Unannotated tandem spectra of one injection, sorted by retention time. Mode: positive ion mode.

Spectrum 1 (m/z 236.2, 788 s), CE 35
Vs > 50 %: [86.3]
M 5–20 %: [87.3]

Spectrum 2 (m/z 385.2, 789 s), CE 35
Vs > 50 %: [264.2 / 367.1]
S 20–50 %: [213.2 / 223.0 / 270.1 / 295.1 / 298.2 / 313.2 / 375.7 / 376.6]

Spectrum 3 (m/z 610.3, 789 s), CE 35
Vs > 50 %: [397.2 / 398.2 / 448.2 / 449.2]
S 20–50 %: [578.2]
M 5–20 %: [195.1 / 365.3 / 366.3 / 368.2 / 437.1]

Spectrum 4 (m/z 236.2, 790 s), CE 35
Vs > 50 %: [86.3]
M 5–20 %: [87.3]

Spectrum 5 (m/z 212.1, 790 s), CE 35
Vs > 50 %: [194.0]
M 5–20 %: [166.2 / 195.1 / 212.1]

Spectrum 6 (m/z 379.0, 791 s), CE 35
Vs > 50 %: [310.9]
S 20–50 %: [310.0]

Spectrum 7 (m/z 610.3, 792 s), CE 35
Vs > 50 %: [397.2 / 398.2 / 448.2 / 449.2]
S 20–50 %: [578.3]
M 5–20 %: [195.1 / 365.3 / 366.2 / 436.2 / 437.1]

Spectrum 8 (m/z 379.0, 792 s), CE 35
Vs > 50 %: [311.0]
S 20–50 %: [310.1]

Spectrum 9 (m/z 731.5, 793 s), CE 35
Vs > 50 %: [688.7 / 693.5 / 709.6]
S 20–50 %: [229.2 / 549.2]
M 5–20 %: [577.5 / 661.7 / 687.4 / 715.8 / 720.2]

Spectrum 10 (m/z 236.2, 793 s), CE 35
Vs > 50 %: [86.3]
M 5–20 %: [87.3]

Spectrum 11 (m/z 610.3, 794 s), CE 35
Vs > 50 %: [398.2 / 449.2]
S 20–50 %: [397.2 / 448.1 / 578.2]
M 5–20 %: [195.2 / 366.2 / 369.2 / 436.2 / 437.2]

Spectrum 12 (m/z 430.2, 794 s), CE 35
Vs > 50 %: [232.9 / 394.4 / 412.3]
S 20–50 %: [182.1 / 215.1 / 250.2 / 251.0 / 281.0 / 393.5 / 420.9]

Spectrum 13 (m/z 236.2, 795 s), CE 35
Vs > 50 %: [86.3]
M 5–20 %: [87.3]

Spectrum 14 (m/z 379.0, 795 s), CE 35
Vs > 50 %: [311.0]
S 20–50 %: [310.0]

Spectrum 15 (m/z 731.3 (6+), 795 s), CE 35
Vs > 50 %: [831.8]
S 20–50 %: [799.2 / 826.2 / 828.3]
M 5–20 %: [688.8 / 693.3 / 793.5 / 795.4 / 823.2 / 950.2]

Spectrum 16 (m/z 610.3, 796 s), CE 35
Vs > 50 %: [397.2 / 398.2 / 448.2 / 449.2]
S 20–50 %: [578.3]
M 5–20 %: [195.1 / 236.2 / 366.2 / 368.3 / 369.2]

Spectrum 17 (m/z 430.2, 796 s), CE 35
Vs > 50 %: [215.1 / 233.0 / 250.3 / 394.6 / 420.9]
S 20–50 %: [232.3 / 251.1 / 393.8 / 411.9 / 412.8]

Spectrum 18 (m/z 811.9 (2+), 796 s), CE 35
Vs > 50 %: [737.5]
S 20–50 %: [680.1 / 680.9 / 736.6 / 788.8]
M 5–20 %: [666.7 / 723.5 / 794.0 / 1165.6 / 1166.5]

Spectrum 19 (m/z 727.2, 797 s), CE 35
Vs > 50 %: [389.1]
M 5–20 %: [551.1]

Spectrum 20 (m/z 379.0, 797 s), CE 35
Vs > 50 %: [311.1]
S 20–50 %: [310.0]

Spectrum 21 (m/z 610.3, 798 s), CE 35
Vs > 50 %: [398.2 / 448.2 / 449.2]
S 20–50 %: [397.2 / 578.2]
M 5–20 %: [195.2 / 366.2 / 369.2 / 436.2 / 437.2]

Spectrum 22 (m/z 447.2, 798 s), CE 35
Vs > 50 %: [195.2 / 358.2 / 429.2]
S 20–50 %: [340.2]
M 5–20 %: [193.2 / 221.0 / 310.1]

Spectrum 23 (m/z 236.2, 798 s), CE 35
Vs > 50 %: [86.3]
M 5–20 %: [87.3]

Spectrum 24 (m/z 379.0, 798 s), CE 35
Vs > 50 %: [311.0]
S 20–50 %: [310.0]

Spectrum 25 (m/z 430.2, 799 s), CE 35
Vs > 50 %: [250.9 / 394.2 / 412.2]
S 20–50 %: [215.1 / 232.3 / 233.1 / 250.3 / 279.7 / 365.4 / 420.9]

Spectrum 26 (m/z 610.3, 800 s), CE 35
Vs > 50 %: [397.2 / 398.2 / 448.2 / 449.2]
S 20–50 %: [195.1 / 578.2]
M 5–20 %: [236.2 / 365.2 / 366.2 / 437.2]

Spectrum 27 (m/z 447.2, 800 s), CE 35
Vs > 50 %: [195.2 / 358.2 / 429.2]
S 20–50 %: [340.2]
M 5–20 %: [193.2 / 221.1 / 310.2]
W ≤ 5 %: [167.2]

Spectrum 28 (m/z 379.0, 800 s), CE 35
Vs > 50 %: [311.0]
S 20–50 %: [310.2]

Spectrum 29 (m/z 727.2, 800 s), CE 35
Vs > 50 %: [389.1]
M 5–20 %: [551.1]

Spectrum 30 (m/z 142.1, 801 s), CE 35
Vs > 50 %: [121.7 / 130.4]
S 20–50 %: [98.3 / 114.2 / 124.1]
M 5–20 %: [60.3 / 96.3 / 100.3 / 125.3 / 133.0]

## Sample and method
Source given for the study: Spinacia oleracea
Mass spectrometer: LTQ-FT (Thermo Fisher Scientific)
Run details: cultivar: Wasesaradaakari; organism: Spinacia oleracea; tissue: leaf
Data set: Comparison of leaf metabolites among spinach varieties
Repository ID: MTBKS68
